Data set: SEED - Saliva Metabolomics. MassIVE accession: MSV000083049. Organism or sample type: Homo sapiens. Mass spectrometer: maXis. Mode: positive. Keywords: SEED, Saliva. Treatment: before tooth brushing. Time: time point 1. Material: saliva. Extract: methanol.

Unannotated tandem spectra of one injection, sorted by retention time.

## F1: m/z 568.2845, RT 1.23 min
70.0664 20
127.0869 100
155.0817 69
197.1303 13
226.1215 20
244.1291 44
252.1338 16
269.1613 13
341.1806 16
539.7731 15

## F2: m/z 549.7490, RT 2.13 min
70.0658 19
127.0865 100
147.0764 27
155.0817 100
156.0842 12
226.1198 12
244.1284 77
252.1342 17
472.7098 16
473.2161 14

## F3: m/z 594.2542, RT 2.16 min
127.0867 75
155.0817 100
195.1124 14
244.1283 56
252.1340 37
341.1819 64
349.1869 20
438.2333 78
439.2356 17
592.3066 26

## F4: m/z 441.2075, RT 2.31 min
70.0657 41
127.0864 96
129.1020 48
147.0761 35
155.0811 79
186.1234 34
244.1283 100
283.1759 44
380.2276 34
381.2309 32

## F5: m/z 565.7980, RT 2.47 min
168.0766 40
226.1183 48
244.1286 93
266.1124 100
283.1389 71
376.2066 40
411.2343 44
473.2582 55
473.7599 34
508.2855 70

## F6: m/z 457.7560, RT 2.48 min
70.0657 32
98.0603 50
126.0548 65
129.1021 41
186.1233 31
195.1125 38
244.1285 100
283.1755 61
312.1782 37
380.2279 69

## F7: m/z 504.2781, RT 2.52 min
98.0601 16
126.0545 37
167.1173 14
195.1119 36
213.1224 100
214.1261 12
310.1744 77
311.1777 14
407.2261 40
504.2781 23

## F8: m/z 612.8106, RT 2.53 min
70.0655 19
127.0862 100
155.0807 88
213.1223 39
252.1328 19
254.1598 18
466.2740 46
467.2774 14
584.3008 15
612.8098 85

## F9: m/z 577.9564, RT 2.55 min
70.0656 27
110.0710 33
126.0546 23
127.0863 100
155.0808 66
226.1176 29
244.1283 19
390.2087 28
438.7356 17
487.2607 28

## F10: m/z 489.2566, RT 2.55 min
70.0655 26
126.0546 30
127.0862 98
129.1018 32
155.0809 100
186.1229 24
195.1120 22
244.1281 54
283.1752 52
380.2271 64

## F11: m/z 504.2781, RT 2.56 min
98.0602 16
126.0543 37
127.0861 25
155.0811 30
167.1172 15
195.1119 40
213.1223 100
310.1744 81
407.2258 41
504.2784 29

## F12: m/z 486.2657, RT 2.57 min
70.0654 29
126.0546 30
127.0862 98
129.1018 32
155.0808 100
186.1229 25
195.1118 22
244.1281 54
283.1751 54
380.2271 62

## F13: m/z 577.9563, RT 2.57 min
70.0656 31
110.0709 28
126.0547 26
127.0861 100
155.0808 67
226.1175 31
244.1284 19
390.2091 26
438.7354 15
487.2604 23

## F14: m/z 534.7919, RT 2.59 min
70.0655 17
126.0546 27
127.0862 74
155.0809 100
195.1121 25
244.1282 37
252.1329 24
283.1752 32
380.2274 49
477.2788 18

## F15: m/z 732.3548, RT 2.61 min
110.0711 36
390.2092 16
438.7354 12
463.2018 65
464.2031 17
487.2608 30
487.7621 17
491.1960 67
492.1992 19
732.3538 100

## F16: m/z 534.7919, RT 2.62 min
70.0656 18
126.0547 30
127.0864 74
155.0810 100
195.1123 25
244.1283 37
252.1333 23
283.1754 34
380.2271 50
477.2789 18

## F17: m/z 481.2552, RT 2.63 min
70.0655 28
127.0862 100
129.1019 37
155.0809 88
157.0963 21
186.1231 29
244.1283 70
252.1336 20
283.1753 67
380.2279 91

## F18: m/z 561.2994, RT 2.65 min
126.0547 16
127.0863 38
155.0811 100
195.1122 26
213.1227 64
252.1333 48
310.1749 73
349.1853 39
407.2267 90
408.2295 25

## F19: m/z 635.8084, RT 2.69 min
127.0861 16
147.0764 23
155.0812 26
226.1184 10
227.1022 10
244.1282 100
245.1290 15
252.1326 11
632.3080 11
632.8085 18

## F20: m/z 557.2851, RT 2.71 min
70.0657 22
155.0812 18
183.0764 19
226.1184 28
244.1285 56
266.1126 100
267.1159 16
335.1705 20
411.2336 23
508.2852 35

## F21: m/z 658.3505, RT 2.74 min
155.0815 47
195.1123 23
213.1231 42
252.1335 43
310.1750 75
349.1859 44
407.2272 72
504.2790 100
505.2818 32
658.3511 27

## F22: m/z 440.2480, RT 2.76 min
70.0654 22
127.0864 89
155.0814 100
156.0840 10
183.1489 18
211.1439 10
244.1282 9
252.1333 25
286.1759 14
383.2281 10

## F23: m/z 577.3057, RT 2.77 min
126.0548 18
127.0865 66
155.0812 100
195.1122 12
213.1231 12
252.1335 25
403.2180 25
451.7433 14
500.2700 29
500.7704 17

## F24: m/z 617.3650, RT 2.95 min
126.0554 19
195.1131 23
211.1442 15
213.1237 49
310.1764 70
407.2282 100
408.2318 28
504.2807 49
505.2838 14
617.3642 22

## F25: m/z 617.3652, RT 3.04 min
126.0561 16
195.1136 23
211.1439 16
213.1234 50
310.1761 71
407.2283 100
408.2322 24
504.2809 49
540.0038 15
617.3639 21

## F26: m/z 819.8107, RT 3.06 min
185.0918 7
203.1029 100
204.1060 12
290.1345 19
311.1718 5
339.1663 7
408.1882 5
453.2077 7
582.2504 7
697.2758 6

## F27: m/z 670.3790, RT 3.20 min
169.0984 8
229.1560 100
230.1599 14
256.1307 13
270.1467 9
397.2459 29
398.2483 8
424.2220 8
442.2306 10
670.3803 8

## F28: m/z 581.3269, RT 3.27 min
70.0665 10
214.1313 13
247.1676 13
261.1649 36
279.1352 100
280.1380 16
309.6915 36
310.1924 18
327.2162 29
358.2180 14

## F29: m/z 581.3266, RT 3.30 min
70.0662 18
197.1054 14
214.1318 18
247.1676 16
261.1648 39
279.1358 100
280.1390 19
309.6916 38
310.1931 18
327.2159 39

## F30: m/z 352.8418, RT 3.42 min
70.0673 8
86.0980 8
110.0722 100
112.0884 9
120.0811 41
151.0085 10
193.0185 10
197.1037 15
211.0290 15
225.0996 20

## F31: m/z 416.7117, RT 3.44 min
70.0666 31
110.0728 100
120.0818 56
198.1131 67
212.1109 29
235.1207 23
263.1409 41
277.1431 95
294.1693 57
395.2180 35

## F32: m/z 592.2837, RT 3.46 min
110.0725 63
136.0770 34
173.0936 81
197.1058 24
208.0737 24
225.1002 100
235.1204 36
372.1703 29
424.7092 24
501.2126 30

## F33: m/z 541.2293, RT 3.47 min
70.0665 12
187.1093 26
198.0891 10
229.1568 100
230.1597 17
301.1534 16
327.1332 7
412.1849 9
442.1591 12
541.2283 9

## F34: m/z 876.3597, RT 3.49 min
157.0988 13
185.0940 28
219.1356 16
316.1897 100
317.1938 20
339.1707 11
403.2214 23
453.2148 9
582.2556 14
697.2838 9

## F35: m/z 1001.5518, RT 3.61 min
310.1796 24
407.2327 26
408.2357 7
504.2861 85
505.2888 26
601.3415 18
698.3922 100
699.3965 46
700.3983 10
1001.5535 25

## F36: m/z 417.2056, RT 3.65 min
70.0667 32
110.0731 100
120.0824 62
155.0944 40
234.1378 21
252.1482 30
263.1428 25
278.1277 59
389.1610 61
407.1720 22

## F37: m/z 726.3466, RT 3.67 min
84.0826 11
129.1045 100
213.0898 13
226.1213 23
240.1360 25
244.1330 19
294.1850 23
344.1330 12
544.2120 19
726.3447 43

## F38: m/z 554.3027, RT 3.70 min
70.0666 29
120.0825 64
181.1177 45
195.1152 82
219.1516 39
279.1372 90
292.1689 51
376.1910 58
389.2227 100
390.2260 28

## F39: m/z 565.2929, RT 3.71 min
120.0824 100
126.0568 34
195.1147 54
219.1518 89
279.1376 76
292.1691 35
376.1905 46
389.2223 75
393.6975 37
442.2242 55

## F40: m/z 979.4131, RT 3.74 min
86.0976 91
167.0833 40
185.0939 40
203.1411 100
254.1181 38
280.1687 48
339.1707 36
500.3137 77
582.2551 69
697.2792 39

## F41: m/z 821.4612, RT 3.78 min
213.1257 17
310.1789 47
311.1824 8
407.2324 53
408.2349 12
504.2853 100
505.2888 32
512.2904 9
651.3542 9
821.4594 12

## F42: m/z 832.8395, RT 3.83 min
136.0776 5
227.1044 6
229.1575 100
230.1596 14
245.0798 4
355.1649 17
455.1815 4
583.3145 12
584.3159 4
699.2558 4

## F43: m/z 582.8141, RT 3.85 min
120.0828 32
177.1048 93
195.1160 73
205.0997 64
279.1375 100
292.1693 32
376.1913 87
389.2228 59
473.2449 57
570.2964 34

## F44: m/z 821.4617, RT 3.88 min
213.1258 14
310.1793 39
311.1828 7
407.2323 45
408.2357 12
504.2856 100
505.2890 31
512.2910 8
651.3553 10
821.4606 13

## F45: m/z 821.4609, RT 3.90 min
213.1254 18
310.1790 47
311.1816 8
407.2322 53
408.2350 12
504.2850 100
505.2881 30
512.2906 9
651.3528 10
821.4606 10

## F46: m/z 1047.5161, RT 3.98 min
147.0783 14
226.1197 20
244.1304 100
245.1324 13
279.1352 17
355.1634 13
389.1838 23
504.2470 8
614.2957 9
632.3065 7

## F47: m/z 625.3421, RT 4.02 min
70.0663 3
120.0812 5
317.1045 8
338.2042 3
475.9951 4
477.9893 5
540.0067 15
558.0208 5
622.0302 100
623.0316 26

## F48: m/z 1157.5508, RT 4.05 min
226.1201 44
279.1359 100
280.1384 14
389.1837 9
504.2468 57
505.2505 18
667.3079 9
728.3661 9
1082.4979 17
1083.4958 9

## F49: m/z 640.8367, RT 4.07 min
70.0664 13
136.0762 9
226.1201 11
263.1404 100
264.1433 15
323.1730 19
333.0638 32
505.3167 11
533.3096 19
585.3041 12

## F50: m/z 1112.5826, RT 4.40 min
129.1020 14
376.1860 58
473.2390 78
474.2452 18
570.2888 47
661.3657 15
667.3439 80
668.3510 29
861.4467 100
862.4518 54

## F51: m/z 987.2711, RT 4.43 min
126.0549 47
155.0814 52
438.2354 84
535.2891 79
577.3160 49
605.3038 80
632.3384 53
729.3922 100
730.3978 56
941.0088 56

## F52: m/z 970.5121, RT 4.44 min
126.0555 15
195.1131 21
279.1342 100
280.1373 23
302.1520 20
662.3611 18
696.3688 43
697.3732 14
940.5098 19
941.0110 22

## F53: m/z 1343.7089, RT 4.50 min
438.2343 35
535.2865 52
632.3397 33
729.3911 100
730.3942 43
1015.5320 22
1016.0362 29
1079.5734 27
1080.0762 33
1080.5760 22

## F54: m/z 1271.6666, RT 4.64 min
438.2352 55
535.2850 52
696.3716 83
729.3897 100
730.3921 47
1024.5288 36
1121.2524 32
1121.5850 66
1121.9242 65
1122.2556 49

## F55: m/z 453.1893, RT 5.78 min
137.0461 6
140.0699 8
319.1186 15
451.3031 5
453.1877 100

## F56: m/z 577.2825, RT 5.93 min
142.9389 21
311.1275 100
312.1305 14
313.1252 7
329.1380 5

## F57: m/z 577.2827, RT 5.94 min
142.9389 24
311.1271 100
312.1302 14
313.1239 5
329.1367 4

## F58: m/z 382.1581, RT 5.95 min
96.0832 8
133.0350 8
136.9232 34
154.9321 14
171.0629 76
172.9460 17
173.0782 15
190.9540 25
264.2707 100
265.2708 31

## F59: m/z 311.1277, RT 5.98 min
109.1034 2
142.9387 20
166.1618 2
211.2070 3
268.2643 100
269.2686 11
311.1264 8

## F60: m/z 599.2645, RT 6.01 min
142.9392 19
311.1273 100
312.1306 17
313.1248 11
329.1387 3
599.2651 5

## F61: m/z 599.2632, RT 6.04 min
142.9392 21
215.0913 2
259.1161 3
303.1422 3
311.1270 100
312.1318 16
313.1251 9
329.1372 5
599.2653 6

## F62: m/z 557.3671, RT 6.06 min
120.9574 4
140.0684 4
171.0648 3
215.0841 8
259.1142 8
260.1198 6
303.1399 12
311.1300 3
347.1694 6
557.3673 100

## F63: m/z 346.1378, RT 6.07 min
136.9223 100
138.9192 13
154.9338 66
172.9423 47
190.9543 20
243.1638 6
278.2823 6
308.2961 7
323.1203 4
341.1344 13

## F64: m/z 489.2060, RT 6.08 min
131.0017 44
149.0133 32
167.0252 10
228.9701 80
246.9800 100
264.9936 13
397.1567 64
398.1587 14
415.1695 35
416.1753 11

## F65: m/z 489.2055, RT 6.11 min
131.0025 31
149.0135 22
164.9339 12
184.0739 18
228.9699 100
246.9801 77
264.9919 12
311.1262 14
397.1571 55
415.1686 72

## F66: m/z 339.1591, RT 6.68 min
142.9393 100
296.2939 11
339.1571 37

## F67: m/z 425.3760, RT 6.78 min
131.0018 16
136.9226 3
149.0123 11
167.0217 5
172.9465 3
228.9690 17
246.9799 12
322.3120 100
323.3154 33
351.1835 4

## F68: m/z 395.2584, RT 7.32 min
81.0712 4
98.9856 79
125.0029 3
155.0116 100
184.0740 4

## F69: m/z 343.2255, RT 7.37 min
95.0910 3
266.2867 5
282.2829 5
341.2698 29
343.2249 100

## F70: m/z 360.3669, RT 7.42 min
91.0556 33
92.0586 5
149.0169 2
268.3026 75
269.3059 14
270.3114 4
310.3546 2
360.3657 100

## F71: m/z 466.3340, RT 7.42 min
155.0117 4
294.3194 100
295.3225 24
312.3284 22
313.3312 6
448.3212 6
449.3235 4
466.3354 9

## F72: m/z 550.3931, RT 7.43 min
86.0986 4
104.1091 29
125.0010 6
184.0750 100
185.0779 11
367.3214 3
532.3835 4
550.3950 16

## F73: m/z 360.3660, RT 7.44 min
91.0561 74
92.0616 3
268.3026 100
269.3072 18
360.3662 97

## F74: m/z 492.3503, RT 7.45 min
155.0145 11
176.9926 5
320.3349 100
321.3392 38
338.3457 17
339.3459 13
355.3278 9
418.3130 7
474.3379 5
492.3442 17

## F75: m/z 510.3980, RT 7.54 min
86.0982 12
98.9859 3
104.1088 100
105.1116 9
125.0018 27
164.9874 5
166.0645 4
184.0758 80
508.3842 6
510.3968 66

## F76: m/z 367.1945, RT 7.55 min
142.9408 100
144.9378 3
324.3308 6
367.1945 47

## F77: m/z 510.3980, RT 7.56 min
86.0974 7
104.1093 100
105.1123 4
125.0011 21
164.9858 4
166.0668 3
184.0758 59
185.0779 5
508.3810 5
510.3964 44

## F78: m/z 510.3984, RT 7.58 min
86.0968 9
104.1084 100
105.1137 9
125.0012 21
164.9876 12
184.0750 70
311.3027 10
367.1976 5
508.3858 5
510.3965 42

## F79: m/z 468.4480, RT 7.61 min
85.0668 4
102.0933 17
311.2996 70
312.3017 18
328.3235 17
329.3324 3
368.3578 100
369.3612 24
370.3621 4
468.4482 50

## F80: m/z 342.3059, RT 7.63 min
86.0626 4
95.0878 2
254.2911 12
255.2910 2
264.2703 3
270.2826 4
282.2837 100
283.2857 19
284.2903 4
300.2917 8

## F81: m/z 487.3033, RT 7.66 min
263.0527 36
264.0565 6
319.1154 66
320.1178 14
375.1779 100
376.1832 21
377.1861 3
393.1908 2
431.2401 11
432.2479 3

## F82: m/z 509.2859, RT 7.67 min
104.1099 6
171.1199 2
184.0768 6
453.2241 12
454.2236 3
509.2876 100

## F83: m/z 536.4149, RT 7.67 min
86.0991 11
104.1090 100
105.1116 7
125.0023 18
181.0276 6
184.0769 85
185.0755 5
533.2724 6
534.4031 9
536.4136 69

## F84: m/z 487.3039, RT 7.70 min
263.0513 40
264.0536 8
319.1148 68
320.1193 20
337.1331 2
375.1773 100
376.1815 24
393.1841 2
431.2401 9
432.2469 3

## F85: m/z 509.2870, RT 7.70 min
104.1096 3
184.0748 1
397.1608 2
453.2229 12
454.2285 4
507.2491 1
509.2867 100

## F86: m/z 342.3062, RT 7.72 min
86.0623 11
254.2896 13
255.2925 3
264.2705 3
270.2845 6
282.2846 100
283.2884 15
284.2935 2
300.2932 6
324.2972 5

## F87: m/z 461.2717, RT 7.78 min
120.9687 10
195.0063 30
207.0395 9
224.0699 8
299.0670 11
341.3117 95
342.3167 22
381.3047 11
443.2596 12
461.2731 100

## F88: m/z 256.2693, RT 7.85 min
83.0875 3
88.0790 8
95.0878 3
102.0944 13
116.1086 3
130.1275 3
135.1202 3
144.1393 2
186.1925 2
256.2695 100

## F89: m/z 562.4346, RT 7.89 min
86.0990 6
104.1095 100
105.1113 7
123.1197 5
125.0023 15
184.0775 51
419.3582 5
519.2719 7
559.5302 5
562.4326 65

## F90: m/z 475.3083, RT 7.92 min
175.0207 4
251.0534 94
252.0578 17
307.1172 100
308.1174 22
309.1248 3
363.1793 96
364.1847 16
419.2466 7
473.3571 4

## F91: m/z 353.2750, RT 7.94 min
85.0483 7
86.0639 9
230.1423 12
268.3108 14
278.2865 8
284.3017 12
296.3030 100
297.3015 19
313.2141 6
353.2769 10

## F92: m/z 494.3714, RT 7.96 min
155.0142 6
322.3547 100
323.3588 26
324.3600 2
340.3658 28
341.3712 6
420.3324 7
476.3633 6
477.3677 3
494.3724 15

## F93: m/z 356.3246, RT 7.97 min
86.0622 8
268.3083 10
278.2923 5
284.3004 7
296.3022 100
297.3052 13
298.3102 3
314.3138 4
338.3185 2

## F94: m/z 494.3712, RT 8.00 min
84.0844 6
98.9862 9
155.0133 6
322.3550 100
323.3564 30
340.3630 27
341.3664 14
343.1956 5
476.3655 9
494.3722 25

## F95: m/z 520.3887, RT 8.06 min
95.0880 3
155.0139 5
348.3712 100
349.3770 24
350.3766 4
366.3813 35
367.3839 9
446.3481 10
502.3763 8
520.3875 16

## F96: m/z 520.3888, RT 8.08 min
155.0148 10
348.3712 100
349.3760 21
350.3819 6
366.3848 27
367.3817 5
447.3483 4
502.3738 13
517.3999 5
520.3884 12

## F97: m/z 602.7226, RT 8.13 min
89.0648 3
133.0889 10
144.0828 2
166.0943 2
177.1180 5
188.1066 5
221.1446 3
289.1678 4
333.1960 4
602.7233 100

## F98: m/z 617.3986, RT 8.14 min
133.0905 15
144.0796 11
177.1191 13
393.9787 20
455.9984 15
476.0073 17
478.0039 23
540.0231 71
558.0403 21
617.3983 100

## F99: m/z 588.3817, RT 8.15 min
89.0626 6
133.0911 6
144.0803 8
166.0946 4
177.1160 8
289.1720 5
333.1950 3
569.3216 5
573.7061 3
588.3820 100

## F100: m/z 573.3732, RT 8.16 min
89.0630 7
133.0901 7
144.0814 4
166.0938 5
177.1174 7
289.1696 4
333.1980 3
435.2273 2
569.3285 3
573.3723 100
